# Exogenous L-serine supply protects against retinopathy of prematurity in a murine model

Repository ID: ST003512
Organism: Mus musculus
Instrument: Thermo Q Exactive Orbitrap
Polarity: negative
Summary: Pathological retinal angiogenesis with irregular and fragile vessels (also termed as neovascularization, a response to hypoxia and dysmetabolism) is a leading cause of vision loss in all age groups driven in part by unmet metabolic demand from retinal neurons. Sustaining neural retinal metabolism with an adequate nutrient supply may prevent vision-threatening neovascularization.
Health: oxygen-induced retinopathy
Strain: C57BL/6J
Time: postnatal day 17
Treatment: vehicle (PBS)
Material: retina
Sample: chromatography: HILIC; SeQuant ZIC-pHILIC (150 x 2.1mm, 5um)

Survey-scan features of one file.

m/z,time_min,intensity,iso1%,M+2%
310.9009,7.43,1.1e4,-,-
156.9427,7.45,1.5e4,-,-
140.9848,7.47,3.1e4,-,-
190.0424,7.47,1.5e4,-,-
100.9843,7.47,1.3e4,-,-
149.0454,7.49,8.0e4,-,-
106.0591,7.49,4.5e4,-,-
117.0192,7.49,3.5e4,-,-
160.0615,7.49,2.7e4,-,-
135.0661,7.49,2.5e4,-,-
192.0322,7.49,1.7e4,-,-
119.0474,7.49,1.2e4,-,-
106.0197,7.52,5.0e4,-,-
89.0076,7.52,3.2e4,-,-
94.9624,7.52,2.1e4,-,-
126.0182,7.56,3.3e4,-,-
116.0339,7.56,2.1e4,-,-
150.0158,7.56,1.2e4,-,-
301.9995,7.58,8.2e4,-,-
122.9743,7.58,7.4e4,-,-
144.0287,7.58,5.8e4,-,-
418.0720,7.58,2.3e4,-,-
218.0850,7.61,3.7e4,-,-
386.1196,7.61,3.3e4,-,-
226.0822,7.61,3.1e4,-,-
418.0965,7.61,1.4e4,-,-
216.9415,7.63,4.0e4,-,-
218.9397,7.63,2.5e4,-,-
91.0388,7.65,3.6e4,-,-
129.0121,7.65,3.6e4,-,-
125.8976,7.65,2.6e4,-,-
311.0367,7.65,1.9e4,-,-
170.9954,7.65,1.8e4,-,-
121.0280,7.65,1.7e4,-,-
825.2151,7.65,1.6e4,-,-
129.0057,7.65,1.5e4,-,-
130.9298,7.65,1.2e4,-,-
267.1535,7.67,1.1e5,-,-
265.1471,7.67,5.8e4,-,-
135.0020,7.67,4.5e4,-,-
135.0588,7.67,3.9e4,-,-
396.0898,7.67,3.4e4,-,-
128.0606,7.67,3.3e4,-,-
78.3847,7.67,1.8e4,-,-
112.9861,7.67,1.8e4,-,-
89.0081,7.67,1.5e4,-,-
129.0309,7.67,1.4e4,-,-
84.0078,7.69,1.9e4,-,-
302.0506,7.71,8.8e4,-,-
135.0010,7.71,6.1e4,-,-
330.0679,7.71,5.6e4,-,-
543.1388,7.71,2.5e4,-,-
134.0213,7.71,2.3e4,-,-
78.3852,7.71,1.8e4,-,-
88.4893,7.71,1.4e4,-,-
69.9178,7.71,1.4e4,-,-
198.9790,7.71,1.4e4,-,-
115.5775,7.71,1.4e4,-,-
573.1090,7.71,1.2e4,-,-
267.9950,7.73,2.1e4,-,-
231.0979,7.73,2.1e4,-,-
320.0362,7.73,1.8e4,-,-
557.1348,7.75,8.7e4,-,-
803.2337,7.75,8.2e4,30,-
68.0129,7.75,5.0e4,-,-
103.0136,7.75,2.8e4,-,-
67.0289,7.75,2.5e4,-,-
69.0081,7.75,2.3e4,-,-
88.4884,7.75,2.1e4,-,-
94.0398,7.75,1.7e4,-,-
69.9165,7.75,1.6e4,-,-
253.0833,7.75,1.5e4,-,-
279.6632,7.75,1.5e4,-,-
78.3528,7.75,1.2e4,-,-
136.0268,7.78,7.2e4,-,-
258.7812,7.78,6.1e4,-,-
120.0189,7.78,4.1e4,-,-
204.0878,7.78,3.3e4,-,-
157.0117,7.78,2.6e4,-,-
177.0402,7.78,2.1e4,-,-
84.7061,7.78,1.9e4,-,-
147.0299,7.78,1.9e4,-,-
221.9057,7.78,1.5e4,-,-
142.9158,7.80,4.6e4,-,-
78.3838,7.80,2.3e4,-,-
134.0413,7.80,1.9e4,-,-
69.9169,7.80,1.6e4,-,-
353.9527,7.80,1.6e4,-,-
254.9322,7.80,1.4e4,-,-
219.0875,7.80,1.3e4,-,-
187.2135,7.80,1.2e4,-,-
226.7597,7.82,6.9e4,-,-
140.9179,7.82,4.1e4,-,-
303.6801,7.82,2.5e4,-,-
558.1383,7.82,2.0e4,-,-
100.6804,7.82,1.5e4,-,-
274.9469,7.82,1.3e4,-,-
254.0327,7.84,2.5e4,-,-
301.6820,7.84,2.5e4,-,-
305.0283,7.84,2.3e4,-,-
101.0595,7.84,1.5e4,-,-
313.6947,7.84,1.5e4,-,-
252.9343,7.86,1.6e4,-,-
290.9533,7.86,1.5e4,-,-
80.9286,7.86,1.2e4,-,-
260.7792,7.88,3.3e4,-,-
256.7832,7.88,2.9e4,-,-
179.0335,7.88,2.1e4,-,-
116.0339,7.88,1.8e4,-,-
311.6965,7.88,1.4e4,-,-
254.8809,7.88,1.2e4,-,-
119.0336,7.91,5.6e4,-,-
121.0281,7.91,2.1e4,-,-
269.9607,7.91,1.8e4,-,-
74.0235,7.91,1.5e4,-,-
107.0153,7.91,1.3e4,-,-
249.7808,7.93,2.5e4,-,-
247.7828,7.93,1.7e4,-,-
388.1349,7.93,1.3e4,-,-
149.0536,7.93,1.1e4,-,-
267.1530,7.95,1.9e4,-,-
251.7789,7.95,1.6e4,-,-
173.0077,7.97,9.9e4,-,-
117.0192,7.97,2.7e4,-,-
112.9866,7.97,2.6e4,-,-
190.0342,7.97,2.4e4,-,-
172.0501,7.97,1.9e4,-,-
441.0883,7.97,1.7e4,-,-
107.0551,7.97,1.6e4,-,-
251.1039,7.97,1.3e4,-,-
176.0564,8.00,2.0e4,-,-
250.0709,8.00,1.9e4,-,-
192.0321,8.00,1.7e4,-,-
240.0878,8.00,1.4e4,-,-
119.0349,8.00,1.3e4,-,-
151.0582,8.02,2.0e4,-,-
347.0243,8.02,1.4e4,-,-
127.0750,8.04,6.3e4,-,-
338.0717,8.04,4.4e4,-,-
152.0217,8.06,2.5e4,-,-
150.9906,8.06,2.0e4,-,-
150.0168,8.06,1.1e4,-,-
136.0997,8.08,2.0e4,-,-
199.0724,8.08,1.8e4,-,-
130.0586,8.08,1.6e4,-,-
193.0702,8.10,8.4e4,10,12
236.0035,8.10,2.8e4,-,-
125.0706,8.10,1.2e4,-,-
225.0426,8.12,5.4e4,-,-
203.0659,8.12,3.1e4,-,-
121.0281,8.12,2.3e4,-,-
364.9800,8.12,1.9e4,-,-
517.2097,8.12,1.4e4,-,-
503.1944,8.12,1.4e4,-,-
175.0234,8.12,1.1e4,-,-
75.0075,8.15,5.8e4,-,-
143.0349,8.15,1.4e4,-,-
178.8139,8.19,2.4e4,-,-
78.9578,8.19,1.9e4,-,-
194.9384,8.21,2.4e4,-,-
176.8159,8.21,2.3e4,-,-
155.9454,8.21,1.9e4,-,-
196.9929,8.26,6.4e4,-,-
173.9560,8.26,3.5e4,15,-
156.9427,8.26,1.3e4,-,-
196.8654,8.28,7.5e4,-,-
293.1133,8.28,6.4e4,17,-
203.8330,8.28,2.9e4,-,-
174.9533,8.28,2.5e4,-,-
784.1488,8.28,2.1e4,39,-
94.9963,8.28,1.8e4,-,-
205.8312,8.30,2.6e4,-,-
493.1438,8.30,1.3e4,-,-
199.0363,8.30,1.2e4,-,-
196.0714,8.33,3.0e4,-,-
212.0221,8.35,1.1e5,5,-
94.9627,8.35,1.9e4,-,-
132.8664,8.35,1.3e4,-,-
217.8346,8.35,1.3e4,-,-
225.0632,8.38,9.3e4,-,-
194.8672,8.38,9.0e4,-,-
107.9328,8.38,6.5e4,-,-
377.0471,8.38,5.5e4,-,-
225.0538,8.38,5.3e4,8,-
429.1532,8.38,4.5e4,22,-
142.0648,8.38,3.7e4,-,-
116.9272,8.38,3.3e4,-,-
203.1330,8.38,1.9e4,-,-
204.0785,8.38,1.6e4,-,-
117.0193,8.42,2.1e4,-,-
407.1711,8.42,1.2e4,-,-
259.1288,8.44,4.8e4,13,-
198.8636,8.44,1.8e4,-,-
160.0599,8.46,5.3e4,-,-
216.0977,8.46,2.1e4,-,-
130.0213,8.46,1.3e4,-,-
334.0256,8.48,2.6e4,-,-
303.0016,8.48,2.1e4,-,-
393.0898,8.53,4.8e4,13,-
124.0059,8.53,3.4e4,-,-
